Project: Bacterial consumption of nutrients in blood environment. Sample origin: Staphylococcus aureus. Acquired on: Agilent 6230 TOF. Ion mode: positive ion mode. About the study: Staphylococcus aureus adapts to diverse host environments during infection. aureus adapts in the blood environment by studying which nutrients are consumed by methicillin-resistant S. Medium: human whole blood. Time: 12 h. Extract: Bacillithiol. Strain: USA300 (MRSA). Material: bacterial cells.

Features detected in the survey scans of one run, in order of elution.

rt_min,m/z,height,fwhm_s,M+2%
4.37,78.091,3.3e4,102,-
4.37,191.057,9.0e3,7,-
4.37,542.226,7.8e3,28,-
4.39,298.102,3.4e4,14,-
4.39,804.553,2.4e4,28,-
4.39,142.102,1.1e4,76,-
4.39,372.307,1.0e4,63,-
4.39,539.377,1.0e4,9,-
4.39,136.121,9.9e3,39,-
4.39,295.209,9.8e3,39,-
4.41,183.164,5.3e4,60,-
4.41,69.045,2.8e4,103,-
4.41,133.095,2.8e4,6,-
4.41,185.160,1.8e4,62,-
4.41,90.091,1.8e4,107,-
4.41,135.117,1.0e4,50,-
4.41,820.537,8.6e3,21,-
4.42,228.197,9.8e3,5,-
4.44,267.083,3.4e4,9,-
4.44,308.106,1.6e4,10,-
4.44,245.098,1.6e4,8,-
4.44,283.056,1.4e4,6,-
4.44,407.339,8.5e3,13,-
4.46,341.259,9.8e3,10,-
4.46,511.174,9.3e3,12,-
4.46,107.049,8.6e3,30,-
4.47,271.101,1.9e4,15,-
4.47,805.556,1.3e4,26,-
4.47,408.337,1.2e4,21,-
4.49,235.145,8.0e3,48,-
4.51,217.107,3.6e4,122,-
4.51,450.349,1.1e4,9,-
4.51,572.154,1.1e4,27,-
4.51,131.962,1.0e4,165,-
4.51,525.293,1.0e4,6,-
4.51,125.065,9.7e3,40,-
4.51,130.088,9.4e3,27,-
4.52,358.985,1.9e4,183,-
4.52,520.343,1.4e4,41,-
4.52,712.393,9.1e3,234,-
